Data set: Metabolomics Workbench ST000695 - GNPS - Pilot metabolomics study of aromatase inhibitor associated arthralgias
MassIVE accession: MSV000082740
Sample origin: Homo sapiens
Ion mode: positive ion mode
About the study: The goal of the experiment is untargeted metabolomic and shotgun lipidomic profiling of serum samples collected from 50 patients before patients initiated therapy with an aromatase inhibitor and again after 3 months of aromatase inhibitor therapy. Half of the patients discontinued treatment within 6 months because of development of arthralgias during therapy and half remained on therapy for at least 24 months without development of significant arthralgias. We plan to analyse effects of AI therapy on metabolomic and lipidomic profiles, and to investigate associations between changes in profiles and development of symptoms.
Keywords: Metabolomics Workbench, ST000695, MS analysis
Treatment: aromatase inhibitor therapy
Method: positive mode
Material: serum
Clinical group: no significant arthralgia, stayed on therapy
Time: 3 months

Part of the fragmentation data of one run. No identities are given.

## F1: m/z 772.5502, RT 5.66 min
(86.099, 6) (184.074, 119) (529.485, 30) (653.458, 21) (653.491, 21) (711.549, 21) (712.547, 281) (742.494, 8) (772.550, 999)

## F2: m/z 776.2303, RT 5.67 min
(184.074, 297) (281.048, 90) (355.072, 309) (371.104, 324) (429.090, 159) (445.121, 143) (519.138, 110) (593.455, 505) (717.454, 235) (776.231, 999)

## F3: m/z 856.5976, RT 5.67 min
(59.062, 32) (184.073, 50) (577.518, 189) (578.521, 290) (579.529, 584) (796.536, 39) (798.564, 125) (839.559, 118) (853.835, 23) (856.590, 999)

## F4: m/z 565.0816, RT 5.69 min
(116.970, 106) (195.037, 354) (311.004, 130) (329.005, 293) (371.054, 999) (565.087, 291)

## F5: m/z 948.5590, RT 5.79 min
(184.077, 133) (754.537, 999) (754.609, 22) (948.569, 414)

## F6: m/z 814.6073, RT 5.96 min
(184.073, 120) (756.555, 999) (814.606, 161)

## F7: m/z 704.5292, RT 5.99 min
(125.000, 30) (184.073, 999) (185.076, 313) (686.567, 72) (702.315, 40)

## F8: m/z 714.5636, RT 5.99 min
(184.073, 282) (520.500, 45) (542.491, 179) (573.490, 141) (666.486, 383) (703.577, 999) (704.571, 28)

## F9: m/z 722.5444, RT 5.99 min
(184.074, 44) (462.796, 30) (502.492, 109) (520.507, 79) (682.452, 31) (693.010, 75) (703.576, 16) (720.207, 21) (720.261, 16) (722.548, 999)

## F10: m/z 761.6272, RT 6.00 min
(184.073, 251) (703.575, 999) (761.626, 137)

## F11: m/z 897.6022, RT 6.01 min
(184.073, 168) (703.576, 999) (897.601, 202)

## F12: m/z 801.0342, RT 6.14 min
(184.074, 921) (502.314, 103) (502.345, 206) (509.378, 183) (520.343, 77) (599.491, 79) (741.490, 88) (782.573, 999) (784.540, 91) (801.035, 919)

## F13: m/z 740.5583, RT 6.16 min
(184.074, 153) (599.503, 376) (740.549, 999)

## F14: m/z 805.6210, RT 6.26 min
(184.074, 277) (600.508, 15) (621.482, 18) (622.487, 74) (645.480, 19) (745.481, 12) (746.478, 92) (782.566, 73) (787.603, 12) (805.611, 999)

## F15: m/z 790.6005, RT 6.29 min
(184.073, 549) (369.351, 46) (649.517, 33) (732.550, 999) (756.553, 30) (757.566, 22) (782.571, 261) (783.573, 29)

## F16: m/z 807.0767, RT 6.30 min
(86.098, 23) (125.000, 38) (184.073, 999) (803.977, 22)

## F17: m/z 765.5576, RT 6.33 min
(184.073, 53) (579.533, 133) (580.537, 68) (623.502, 78) (624.506, 999)

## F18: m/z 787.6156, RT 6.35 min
(125.000, 44) (184.073, 999) (185.077, 307) (186.078, 325) (187.081, 129) (188.083, 50) (758.565, 737) (782.568, 994) (783.545, 51) (785.071, 55)

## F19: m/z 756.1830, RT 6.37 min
(125.000, 40) (184.073, 999) (186.079, 29) (732.564, 145) (735.540, 156)

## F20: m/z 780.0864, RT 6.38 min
(184.074, 483) (185.077, 55) (758.569, 711) (759.573, 999) (760.577, 453)

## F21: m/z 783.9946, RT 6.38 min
(86.097, 27) (125.000, 53) (184.073, 999) (185.076, 292) (781.056, 59)

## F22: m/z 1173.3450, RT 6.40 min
(184.075, 88) (758.566, 442) (759.578, 80) (780.548, 41) (782.569, 999) (783.570, 113) (805.551, 45) (806.569, 315) (830.558, 55) (1173.338, 117)

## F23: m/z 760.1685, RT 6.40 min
(86.098, 28) (125.000, 56) (184.073, 999) (185.077, 278) (757.138, 34)

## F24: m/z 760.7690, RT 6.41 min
(86.098, 25) (125.000, 57) (184.073, 999) (185.076, 562) (186.078, 308) (758.135, 128)

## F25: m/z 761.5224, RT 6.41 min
(184.074, 999) (185.077, 400) (186.078, 291) (187.081, 38) (759.136, 43)

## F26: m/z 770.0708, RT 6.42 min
(184.073, 345) (579.535, 114) (580.538, 873) (597.484, 146) (598.487, 96) (721.480, 150) (722.477, 100) (758.568, 999) (759.572, 774) (770.063, 158)

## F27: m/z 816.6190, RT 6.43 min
(184.073, 130) (758.570, 999) (816.621, 155)

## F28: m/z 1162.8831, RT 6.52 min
(184.074, 120) (758.569, 999) (759.571, 479) (760.574, 41) (782.568, 404) (783.572, 206) (784.584, 468) (785.586, 192) (808.585, 280) (809.585, 151)

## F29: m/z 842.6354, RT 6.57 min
(184.073, 111) (784.583, 999) (842.632, 188)

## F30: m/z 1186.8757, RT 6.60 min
(758.566, 836) (759.568, 304) (782.574, 251) (784.581, 999) (785.585, 545) (796.583, 502) (797.586, 289) (806.566, 302) (808.580, 481) (1186.862, 351)

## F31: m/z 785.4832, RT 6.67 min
(86.098, 25) (125.000, 56) (184.073, 999) (185.076, 375) (783.067, 121)

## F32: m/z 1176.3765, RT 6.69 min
(184.073, 92) (758.570, 93) (759.571, 51) (766.574, 147) (767.574, 117) (784.584, 999) (785.588, 194) (808.582, 74) (809.586, 48) (810.593, 40)

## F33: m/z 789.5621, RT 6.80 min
(184.073, 999) (185.075, 114) (437.312, 179) (730.481, 517) (731.606, 755) (760.568, 140) (768.579, 185) (769.592, 242) (772.582, 185) (784.572, 166)

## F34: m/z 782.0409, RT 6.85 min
(184.073, 999) (185.076, 100) (599.499, 49) (723.494, 44) (734.570, 27) (760.585, 734) (761.588, 847) (762.592, 352)

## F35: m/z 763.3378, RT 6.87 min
(125.000, 31) (184.073, 999) (185.076, 317) (186.077, 206) (187.080, 21) (761.141, 21)

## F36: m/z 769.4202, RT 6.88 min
(184.073, 344) (185.076, 31) (760.584, 999) (761.588, 187)

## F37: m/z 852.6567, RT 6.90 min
(184.073, 111) (794.605, 999) (852.656, 136)

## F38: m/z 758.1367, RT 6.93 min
(125.000, 30) (184.073, 999)

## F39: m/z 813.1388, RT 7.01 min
(125.000, 34) (184.073, 999) (185.076, 254) (186.077, 86) (809.992, 30)

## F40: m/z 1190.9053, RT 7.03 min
(184.073, 104) (760.586, 102) (786.598, 999) (787.609, 194) (788.607, 45) (808.583, 379) (809.582, 197) (810.599, 542) (811.600, 138) (1190.894, 205)

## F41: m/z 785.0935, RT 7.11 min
(125.000, 36) (184.073, 999) (185.076, 48) (760.580, 46) (761.586, 44) (782.558, 56) (783.574, 55)

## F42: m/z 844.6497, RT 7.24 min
(184.074, 107) (786.602, 999) (844.652, 187)

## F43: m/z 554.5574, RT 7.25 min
(253.272, 32) (264.268, 234) (265.271, 387) (266.275, 200) (283.282, 59) (284.285, 28) (506.521, 31) (518.521, 82) (534.529, 31) (536.533, 999)

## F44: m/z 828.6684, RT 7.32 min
(184.073, 210) (185.077, 22) (768.580, 16) (770.605, 553) (786.618, 12) (812.626, 29) (813.611, 17) (822.635, 12) (826.628, 17) (828.664, 999)

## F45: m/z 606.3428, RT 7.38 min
(223.052, 373) (224.056, 175) (271.206, 266) (272.209, 350) (279.115, 999) (280.119, 821) (335.178, 453) (336.182, 710) (494.195, 173) (550.256, 246)

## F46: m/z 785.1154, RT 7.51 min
(124.999, 22) (184.073, 999) (605.544, 33) (725.495, 20) (762.596, 63) (763.605, 61) (764.614, 26)

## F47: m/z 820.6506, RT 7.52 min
(184.073, 309) (762.601, 999)

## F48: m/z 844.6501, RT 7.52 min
(184.073, 125) (785.553, 25) (786.601, 999) (844.641, 345)

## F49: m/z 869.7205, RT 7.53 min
(184.073, 164) (810.600, 23) (811.604, 263) (811.667, 999)

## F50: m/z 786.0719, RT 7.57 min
(124.999, 24) (184.073, 999) (767.640, 39)

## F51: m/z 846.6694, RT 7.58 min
(184.073, 113) (788.613, 999)

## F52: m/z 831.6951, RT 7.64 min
(184.073, 254) (772.615, 9) (773.646, 439) (831.695, 999)

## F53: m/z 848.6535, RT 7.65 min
(184.073, 131) (789.621, 19) (790.621, 152) (845.929, 6) (848.654, 999)

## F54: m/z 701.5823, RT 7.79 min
(59.063, 140) (184.074, 56) (195.032, 21) (372.100, 15) (701.579, 999)

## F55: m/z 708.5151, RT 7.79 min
(439.193, 37) (495.264, 185) (551.329, 181) (567.572, 17) (607.387, 357) (611.170, 17) (663.450, 759) (667.194, 16) (667.236, 395) (708.510, 999)

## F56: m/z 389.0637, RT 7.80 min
(116.968, 241) (134.979, 47) (152.991, 23) (195.037, 999) (371.055, 181) (389.068, 62)

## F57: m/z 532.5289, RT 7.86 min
(89.061, 50) (133.087, 51) (151.097, 385) (195.038, 62) (333.298, 85) (347.314, 27) (452.397, 26) (473.304, 27) (515.409, 26) (532.530, 999)

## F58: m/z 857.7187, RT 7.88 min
(184.074, 136) (195.034, 22) (799.662, 999) (857.713, 106)

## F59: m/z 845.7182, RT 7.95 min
(184.073, 165) (787.590, 25) (787.666, 999) (845.715, 164)

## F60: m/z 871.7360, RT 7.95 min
(184.073, 133) (813.608, 21) (813.682, 999) (871.734, 121)

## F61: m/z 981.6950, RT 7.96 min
(184.073, 125) (787.666, 999) (981.694, 221)

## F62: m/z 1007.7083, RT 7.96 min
(184.074, 110) (813.682, 999) (1007.713, 229)

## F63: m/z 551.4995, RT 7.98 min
(81.073, 9) (123.115, 10) (133.067, 27) (203.143, 37) (227.175, 11) (239.236, 33) (413.324, 10) (495.262, 8) (549.793, 11) (551.501, 999)

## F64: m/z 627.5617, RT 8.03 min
(59.063, 999) (195.036, 236) (237.087, 156) (272.256, 111) (318.300, 90) (355.279, 191) (356.079, 127) (356.285, 191) (609.488, 125) (609.596, 959)

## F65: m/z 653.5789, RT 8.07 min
(59.063, 393) (355.324, 10) (577.562, 22) (651.478, 11) (653.583, 999)

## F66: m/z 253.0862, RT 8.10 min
(59.063, 424) (114.953, 24) (116.968, 641) (134.978, 51) (152.989, 27) (195.036, 999) (253.088, 113)

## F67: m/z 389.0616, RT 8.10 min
(116.968, 235) (134.980, 36) (152.989, 21) (195.036, 999) (371.054, 180) (389.063, 73)

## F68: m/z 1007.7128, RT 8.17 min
(184.073, 108) (813.680, 999) (1007.705, 232)

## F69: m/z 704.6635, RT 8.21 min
(59.063, 112) (124.992, 7) (184.073, 84) (185.074, 8) (510.384, 8) (628.598, 29) (646.611, 20) (686.575, 7) (704.664, 999)

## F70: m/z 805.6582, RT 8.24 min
(184.073, 999) (185.076, 386) (186.076, 321) (187.081, 106) (622.497, 270) (626.579, 204) (746.490, 137) (750.566, 111) (787.665, 451) (801.688, 446)

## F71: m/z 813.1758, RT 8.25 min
(184.073, 999) (640.592, 48) (753.609, 25) (764.592, 75) (765.567, 28) (765.604, 50) (795.675, 28) (801.682, 244) (802.683, 216) (813.173, 91)

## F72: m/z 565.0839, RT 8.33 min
(116.969, 22) (195.036, 261) (268.952, 44) (310.996, 46) (329.008, 130) (353.039, 31) (371.055, 999) (565.078, 97)

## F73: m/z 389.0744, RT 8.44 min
(116.968, 257) (134.979, 42) (195.036, 999) (371.054, 196)

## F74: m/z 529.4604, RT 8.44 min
(147.047, 191) (165.056, 249) (203.102, 146) (221.118, 325) (259.167, 412) (277.178, 79) (311.248, 12) (473.393, 202) (473.422, 59) (529.454, 999)

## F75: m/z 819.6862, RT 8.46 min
(184.073, 822) (185.077, 262) (186.077, 257) (654.625, 82) (761.583, 999) (778.593, 77) (778.621, 83) (801.682, 487) (801.740, 78) (815.701, 712)

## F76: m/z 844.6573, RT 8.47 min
(184.073, 144) (786.598, 999) (844.659, 434)

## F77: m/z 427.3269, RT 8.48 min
(162.949, 180) (232.988, 123) (240.036, 156) (264.269, 115) (324.321, 127) (410.283, 102) (410.413, 153) (418.322, 302) (418.338, 93) (427.325, 999)

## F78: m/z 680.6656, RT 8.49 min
(59.063, 121) (264.268, 15) (495.269, 24) (551.339, 10) (604.600, 56) (607.390, 34) (622.611, 19) (662.634, 9) (663.457, 118) (680.667, 999)

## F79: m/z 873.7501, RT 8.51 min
(184.074, 144) (815.700, 999) (873.750, 131)

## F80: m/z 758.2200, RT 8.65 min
(184.073, 41) (221.084, 25) (281.051, 103) (299.063, 18) (341.020, 59) (355.070, 46) (415.039, 45) (429.088, 74) (503.108, 107) (758.221, 999)

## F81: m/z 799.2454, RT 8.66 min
(59.062, 80) (184.074, 58) (217.018, 159) (411.046, 233) (587.039, 30) (605.064, 31) (605.089, 18) (760.593, 23) (781.087, 18) (799.247, 999)

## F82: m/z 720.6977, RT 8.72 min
(59.063, 68) (184.066, 13) (184.078, 8) (369.348, 17) (579.527, 114) (579.544, 64) (644.640, 31) (690.640, 8) (718.404, 15) (720.694, 999)

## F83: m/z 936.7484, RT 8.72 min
(184.075, 57) (792.637, 24) (838.683, 24) (838.712, 21) (851.693, 172) (878.694, 999) (936.752, 241)

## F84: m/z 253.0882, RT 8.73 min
(59.063, 387) (116.969, 544) (134.979, 45) (195.037, 999)

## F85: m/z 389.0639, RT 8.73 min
(116.968, 247) (134.978, 32) (195.036, 999) (371.053, 204) (389.062, 70)

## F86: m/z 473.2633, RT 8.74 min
(59.064, 235) (116.962, 45) (116.969, 89) (195.034, 417) (237.084, 275) (279.098, 257) (473.267, 999)

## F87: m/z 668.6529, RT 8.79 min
(264.270, 44) (282.280, 65) (297.282, 78) (346.309, 24) (369.085, 25) (369.325, 31) (632.618, 114) (633.580, 121) (650.654, 561) (668.654, 999)

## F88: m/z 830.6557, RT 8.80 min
(184.073, 999) (185.077, 114) (195.035, 615) (618.618, 35) (830.649, 268)

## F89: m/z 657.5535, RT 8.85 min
(355.284, 127) (356.289, 145) (383.315, 796) (384.317, 999) (412.351, 184) (439.375, 124) (440.383, 252) (524.474, 177) (551.494, 136) (552.504, 874)

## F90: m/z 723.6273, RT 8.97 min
(59.062, 53) (282.288, 55) (579.359, 59) (632.633, 151) (650.644, 100) (663.440, 114) (688.634, 52) (705.479, 52) (706.497, 999) (723.638, 406)

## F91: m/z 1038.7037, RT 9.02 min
(184.074, 53) (195.036, 670) (371.052, 731) (389.064, 999) (844.675, 73) (844.733, 111) (985.738, 47) (985.766, 78) (1021.821, 33) (1038.697, 55)

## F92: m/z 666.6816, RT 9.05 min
(278.284, 139) (279.288, 217) (280.289, 82) (297.298, 34) (298.305, 24) (618.642, 30) (630.644, 86) (647.462, 54) (647.651, 35) (648.655, 999)

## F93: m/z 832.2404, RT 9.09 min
(184.072, 28) (221.084, 34) (281.051, 63) (341.017, 20) (355.068, 191) (415.033, 22) (429.085, 33) (503.107, 42) (600.499, 14) (832.237, 999)

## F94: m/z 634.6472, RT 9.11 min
(266.283, 163) (284.293, 30) (368.389, 69) (614.686, 6) (616.634, 285) (632.623, 10) (634.649, 999)

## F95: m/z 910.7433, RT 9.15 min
(589.487, 98) (593.521, 30) (601.531, 34) (611.465, 61) (613.490, 83) (623.491, 36) (625.507, 31) (852.688, 113) (893.723, 163) (910.740, 999)

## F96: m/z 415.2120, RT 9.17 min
(119.086, 219) (195.036, 52) (221.087, 43) (232.986, 71) (294.999, 56) (313.002, 51) (355.012, 70) (357.101, 39) (397.312, 57) (415.208, 999)

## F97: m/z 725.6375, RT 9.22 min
(59.063, 186) (195.037, 18) (407.363, 11) (649.661, 14) (666.482, 47) (667.241, 9) (707.727, 19) (708.638, 29) (725.636, 999)

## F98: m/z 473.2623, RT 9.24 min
(59.063, 247) (59.069, 115) (116.967, 84) (195.037, 930) (237.084, 826) (473.259, 999)

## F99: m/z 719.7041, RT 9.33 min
(59.062, 97) (60.063, 16) (60.088, 11) (184.075, 28) (195.037, 19) (360.355, 92) (640.617, 52) (641.610, 70) (684.615, 36) (719.701, 999)

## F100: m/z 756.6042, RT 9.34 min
(184.075, 53) (337.241, 189) (355.248, 79) (355.259, 42) (415.316, 23) (416.309, 46) (696.585, 428) (714.566, 30) (756.603, 999)

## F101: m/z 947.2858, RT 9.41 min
(59.064, 72) (680.599, 21) (813.231, 17) (944.279, 12) (947.285, 999)

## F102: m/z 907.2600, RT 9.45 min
(59.063, 29) (184.074, 93) (341.031, 38) (355.070, 100) (356.066, 59) (429.089, 92) (430.091, 58) (504.121, 46) (889.697, 27) (907.258, 999)

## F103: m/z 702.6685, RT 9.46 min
(184.074, 18) (184.089, 5) (684.668, 5) (700.454, 20) (702.670, 999)

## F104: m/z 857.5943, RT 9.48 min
(59.065, 40) (116.969, 34) (184.074, 233) (195.036, 608) (599.499, 35) (626.530, 36) (762.513, 74) (774.541, 100) (792.562, 78) (857.593, 999)

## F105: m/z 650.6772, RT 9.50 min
(264.258, 17) (264.275, 17) (268.300, 16) (282.293, 18) (282.315, 197) (296.332, 36) (300.327, 41) (368.388, 142) (632.665, 294) (650.676, 999)

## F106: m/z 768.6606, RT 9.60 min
(151.072, 263) (184.074, 999) (287.212, 292) (467.375, 290) (523.459, 175) (579.526, 300) (750.745, 540) (750.756, 210) (751.643, 304) (751.673, 184)

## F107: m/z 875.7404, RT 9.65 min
(59.061, 31) (184.074, 8) (195.031, 31) (575.491, 14) (576.524, 28) (602.512, 7) (816.702, 34) (858.746, 69) (875.733, 999)

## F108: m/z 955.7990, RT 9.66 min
(59.065, 60) (184.075, 104) (195.036, 95) (760.564, 197) (760.609, 75) (761.581, 999) (897.703, 214) (955.786, 530)

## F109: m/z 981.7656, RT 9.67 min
(184.072, 85) (281.047, 32) (355.065, 70) (356.065, 33) (429.086, 69) (786.583, 64) (787.607, 999) (787.671, 142) (896.660, 84) (981.766, 549)

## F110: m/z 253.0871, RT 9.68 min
(59.063, 436) (88.938, 25) (114.953, 30) (116.968, 797) (134.978, 55) (152.989, 26) (195.036, 999) (253.088, 113)

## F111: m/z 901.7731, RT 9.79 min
(59.063, 213) (597.774, 498) (602.499, 364) (612.882, 367) (819.652, 424) (842.610, 430) (884.796, 331) (884.840, 441) (897.697, 999) (897.722, 333)

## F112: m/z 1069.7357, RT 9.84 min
(116.969, 55) (195.035, 930) (873.678, 31) (874.674, 43) (874.708, 60) (875.663, 75) (875.702, 226) (924.669, 54) (924.743, 36) (1069.745, 999)

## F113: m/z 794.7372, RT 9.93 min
(494.427, 600) (495.434, 808) (496.442, 811) (497.448, 797) (520.445, 642) (521.447, 921) (548.474, 655) (549.477, 999) (577.511, 846) (579.523, 476)

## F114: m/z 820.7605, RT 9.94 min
(520.444, 403) (521.451, 715) (522.459, 999) (523.462, 946) (547.465, 451) (548.475, 485) (549.478, 553) (574.491, 413) (575.494, 631) (603.525, 514)

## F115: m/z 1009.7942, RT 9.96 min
(59.063, 73) (182.081, 19) (182.192, 49) (815.709, 60) (823.674, 41) (924.706, 241) (949.732, 59) (1009.793, 999)

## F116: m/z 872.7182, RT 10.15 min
(550.490, 328) (551.494, 317) (573.483, 366) (574.491, 576) (575.498, 882) (576.506, 671) (577.511, 725) (598.492, 476) (599.495, 700) (855.736, 999)

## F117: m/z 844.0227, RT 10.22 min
(184.072, 679) (523.458, 367) (544.541, 999) (549.492, 376) (570.472, 128) (571.492, 256) (826.812, 769)

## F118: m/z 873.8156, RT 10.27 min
(573.487, 389) (574.490, 541) (575.501, 802) (576.504, 999) (578.521, 364) (599.501, 668) (600.505, 877) (601.519, 270) (602.520, 482) (856.745, 874)
